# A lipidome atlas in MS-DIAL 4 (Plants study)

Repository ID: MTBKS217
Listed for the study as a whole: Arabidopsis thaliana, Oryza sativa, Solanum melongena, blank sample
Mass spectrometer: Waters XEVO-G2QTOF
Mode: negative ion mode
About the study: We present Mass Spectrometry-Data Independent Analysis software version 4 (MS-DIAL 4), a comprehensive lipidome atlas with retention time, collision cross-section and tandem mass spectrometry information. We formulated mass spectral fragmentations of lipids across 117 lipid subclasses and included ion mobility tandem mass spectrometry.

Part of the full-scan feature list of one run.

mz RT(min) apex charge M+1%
728.635 6.50 1.9e3 - -
556.483 6.50 9.5e2 - -
853.640 6.50 1.3e3 - -
555.478 6.51 2.0e3 - -
717.581 6.51 8.9e2 1 56
854.662 6.53 2.5e3 1 57
873.687 6.54 7.6e2 - -
617.515 6.56 1.0e4 1 41
159.976 6.56 8.0e2 - -
571.511 6.58 4.0e3 1 39
1443.932 6.58 1.6e3 1 89
607.486 6.58 7.6e2 - -
613.521 6.61 9.9e3 1 45
545.494 6.63 5.4e4 1 43
773.503 6.63 1.2e3 - -
629.525 6.63 9.0e2 - -
937.533 6.63 8.8e2 - -
693.443 6.63 7.4e2 - -
587.504 6.65 1.0e4 1 46
705.478 6.65 4.5e3 1 53
608.489 6.65 3.2e3 1 39
581.473 6.65 1.4e3 1 35
1091.997 6.65 1.3e3 - -
650.501 6.65 9.6e2 - -
465.467 6.66 2.3e3 1 28
748.491 6.66 9.3e2 - -
740.680 6.68 1.3e3 1 59
877.670 6.69 9.1e2 - -
887.697 6.70 3.5e3 1 53
158.976 6.72 3.4e3 - -
617.552 6.73 1.7e3 - -
752.686 6.75 7.1e2 - -
569.496 6.77 1.5e3 - -
695.459 6.77 7.4e2 - -
546.494 6.78 7.6e2 - -
848.604 6.80 2.0e3 1 63
621.585 6.81 1.4e3 1 38
1445.946 6.81 1.2e3 - -
1446.950 6.83 1.4e3 - -
627.535 6.86 1.3e3 - -
938.540 6.87 1.1e3 1 61
937.534 6.87 9.3e2 1 45
559.511 6.89 3.6e3 1 44
515.464 6.90 1.1e3 - -
195.812 6.91 1.2e3 - -
197.809 6.91 9.7e2 - -
479.485 6.92 2.1e4 1 32
525.491 6.92 2.0e3 - -
862.619 6.96 1.1e4 1 63
766.692 6.98 7.4e2 1 41
583.510 6.99 1.1e3 1 32
467.415 6.99 7.2e2 - -
641.553 7.10 3.6e3 1 47
793.616 7.12 1.8e3 - -
573.527 7.13 1.8e4 1 45
615.541 7.13 2.5e3 1 37
733.509 7.13 1.2e3 - -
615.534 7.14 2.3e3 1 42
636.528 7.14 1.3e3 1 53
794.622 7.18 1.2e3 - -
493.500 7.20 4.6e3 1 37
795.631 7.22 1.8e3 - -
785.605 7.23 9.3e2 - -
937.544 7.23 7.8e2 1 76
796.635 7.24 1.1e3 1 27
623.541 7.24 9.2e2 1 49
819.589 7.30 7.1e2 - -
818.592 7.31 8.2e2 1 59
1016.033 7.42 1.1e3 1 61
671.467 7.42 7.0e2 - -
553.522 7.43 2.1e3 1 51
543.495 7.43 1.3e3 - -
197.810 7.43 9.7e2 - -
533.531 7.43 8.7e2 - -
575.505 7.43 7.3e2 1 31
507.516 7.44 2.4e4 1 34
1016.048 7.44 8.9e2 1 71
195.811 7.45 8.6e2 - -
611.545 7.51 8.8e2 - -
180.840 7.52 1.2e3 - -
669.587 7.55 1.2e3 1 48
937.538 7.67 9.4e2 - -
521.537 7.68 8.9e2 - -
938.536 7.68 8.9e2 - -
695.465 7.69 7.7e2 1 35
521.529 7.69 1.1e3 1 33
671.469 7.70 7.2e2 1 47
144.882 7.71 7.2e2 - -
561.564 7.90 1.9e3 1 51
665.593 7.91 8.2e2 1 53
535.548 7.93 1.3e3 1 49
639.573 7.94 1.2e3 1 60
665.589 7.94 8.4e2 - -
748.619 7.95 7.4e3 1 57
951.519 8.04 8.0e2 1 67
176.844 8.17 1.6e3 - -
144.882 8.67 9.0e2 - -
180.840 8.68 1.2e3 - -
671.459 8.81 7.8e2 - -
721.655 8.81 7.5e2 - -
176.843 8.83 1.8e3 - -
180.841 8.83 1.3e3 - -
937.533 8.85 1.7e3 - -
180.839 8.85 1.2e3 - -
951.514 8.85 1.2e3 1 49
791.497 8.85 9.3e2 - -
693.451 8.85 8.0e2 - -
695.465 8.86 9.9e2 - -
180.841 8.91 1.0e3 - -
952.512 8.92 8.1e2 - -
937.522 8.93 8.6e2 - -
124.051 8.95 7.5e2 - -
937.529 8.99 2.2e3 1 27
951.517 8.99 1.0e3 - -
124.051 9.12 7.3e2 - -
180.839 9.24 1.2e3 - -
124.052 9.66 7.3e2 - -
109.042 9.78 1.3e3 - -
180.840 9.81 1.4e3 - -
180.840 10.07 1.3e3 - -
109.040 10.21 1.9e3 - -
231.932 10.21 9.4e2 - -
180.840 10.46 1.2e3 - -
879.854 10.77 8.3e2 - -
180.839 11.07 1.2e3 - -
907.883 11.29 7.7e2 1 75
180.842 11.42 8.9e2 - -
180.840 11.72 1.4e3 - -
180.840 11.84 1.3e3 - -
176.844 11.88 1.8e3 - -
176.844 12.88 2.0e3 - -
174.956 12.97 1.3e3 - -
180.840 13.08 1.8e3 - -
219.846 13.18 7.4e2 - -
160.842 13.22 7.4e2 - -
206.976 13.30 7.2e2 - -
187.860 13.33 8.7e2 - -
187.861 13.49 8.5e2 - -
176.842 13.50 1.6e3 - -
219.846 13.51 7.1e2 - -
219.844 13.54 8.1e2 - -
187.863 13.58 7.8e2 - -
206.971 13.64 8.5e2 - -
206.975 13.67 7.4e2 - -
206.972 13.75 7.4e2 - -
256.955 13.81 7.2e2 - -
210.951 13.87 7.1e2 - -
180.838 13.91 1.1e3 - -
206.973 13.93 7.8e2 - -
206.973 14.10 7.5e2 - -
187.860 14.13 7.5e2 - -
221.843 14.15 9.8e2 - -
178.978 14.15 8.0e2 - -
219.846 14.16 9.7e2 - -
206.974 14.23 9.0e2 - -
219.845 14.27 9.4e2 - -
180.839 14.28 1.3e3 - -
206.974 14.38 7.1e2 - -
206.970 14.45 8.1e2 - -
